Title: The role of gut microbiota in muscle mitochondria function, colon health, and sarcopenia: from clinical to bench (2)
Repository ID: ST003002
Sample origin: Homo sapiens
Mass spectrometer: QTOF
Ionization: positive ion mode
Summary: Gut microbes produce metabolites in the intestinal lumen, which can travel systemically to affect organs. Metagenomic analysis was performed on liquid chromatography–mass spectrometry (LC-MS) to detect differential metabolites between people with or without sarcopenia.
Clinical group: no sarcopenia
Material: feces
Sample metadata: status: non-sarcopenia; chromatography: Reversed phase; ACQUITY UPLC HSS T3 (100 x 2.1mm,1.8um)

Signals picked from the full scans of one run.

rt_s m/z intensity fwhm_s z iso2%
180 238.1 3.5e2 2 - -
180 207.1 9.6e2 6 - -
180 324.2 7.2e2 6 - -
180 325.2 5.4e2 4 - -
180 316.2 5.4e2 2 - -
180 326.2 4.3e2 2 - -
180 241.1 3.8e2 3 - -
180 152.1 3.4e2 3 - -
181 269.1 1.5e3 3 - -
181 126.1 1.2e3 2 - -
181 198.1 9.7e2 5 - -
181 267.1 9.2e2 13 - -
181 209.1 6.5e2 33 - -
181 291.1 4.2e2 5 - -
181 111.1 3.6e2 16 - -
181 160.0 3.4e2 19 - -
181 304.2 2.9e2 4 - -
181 81.1 5.4e2 54 - -
181 299.2 4.8e2 2 - -
181 252.1 4.0e2 2 - -
181 83.1 3.4e2 5 - -
181 172.0 2.7e2 7 - -
182 167.1 7.7e2 7 - -
182 191.1 4.9e2 22 - -
182 91.1 3.6e2 4 - -
182 223.0 1.3e3 3 - -
182 95.1 8.8e2 7 - -
182 265.1 8.6e2 21 - -
182 299.2 8.5e2 3 - -
182 146.1 8.0e2 13 - -
182 229.1 7.2e2 4 - -
182 227.1 6.9e2 8 - -
182 264.1 4.5e2 5 - -
182 85.1 3.3e2 12 - -
182 201.2 3.3e2 2 - -
183 352.2 5.2e2 8 - -
183 179.1 3.9e2 2 - -
183 164.1 2.7e2 3 - -
183 196.1 9.4e2 4 - -
183 282.1 8.6e2 3 - -
183 323.2 7.5e2 4 - -
183 183.1 6.8e2 15 - -
184 212.1 1.5e3 3 - -
184 402.2 9.6e2 3 - -
184 407.2 7.4e2 3 - -
184 243.1 4.7e2 3 - -
184 273.2 3.7e2 7 - -
184 182.1 7.0e2 3 - -
184 236.2 5.4e2 3 - -
184 240.1 4.9e2 2 - -
184 181.1 4.4e2 11 - -
184 247.2 4.4e2 5 - -
184 79.1 3.8e2 27 - -
184 236.1 3.6e2 6 - -
185 194.1 1.4e3 2 - -
185 214.1 1.0e3 3 - -
185 205.0 8.2e2 3 - -
185 296.2 5.2e2 5 - -
185 70.1 4.8e2 5 - -
185 329.2 4.8e2 3 - -
185 144.1 4.3e2 6 - -
185 143.1 3.8e2 2 - -
185 127.0 1.4e3 4 - -
185 183.1 8.4e2 14 - -
185 333.2 6.9e2 3 - -
185 378.2 5.0e2 3 - -
185 202.0 4.9e2 3 - -
185 214.1 3.8e2 3 - -
186 272.0 1.2e3 2 - -
186 168.0 4.9e2 3 - -
186 285.1 3.9e2 11 - -
186 332.2 3.4e2 3 - -
186 338.2 3.4e2 6 - -
186 264.2 3.3e2 3 - -
186 94.0 3.2e2 7 - -
186 258.1 1.6e3 3 - -
186 226.1 1.1e3 3 - -
186 279.2 1.0e3 4 - -
186 320.1 5.6e2 2 - -
186 147.1 4.4e2 2 - -
186 260.2 3.7e2 2 - -
186 71.0 3.2e2 3 - -
187 167.1 1.0e3 5 - -
187 223.1 6.6e2 17 - -
187 91.0 3.1e2 5 - -
187 295.1 3.0e2 6 - -
187 204.1 1.4e3 3 - -
187 225.1 1.1e3 20 - -
187 195.1 6.7e2 14 - -
187 373.2 5.3e2 3 - -
187 141.1 4.1e2 13 - -
187 197.1 4.0e2 3 - -
187 169.1 3.8e2 14 - -
187 171.1 3.8e2 16 - -
187 239.1 3.3e2 10 - -
188 281.1 2.6e2 6 - -
188 267.1 9.3e2 14 - -
188 143.0 9.1e2 58 - -
188 330.2 8.5e2 6 - -
188 210.1 6.8e2 3 - -
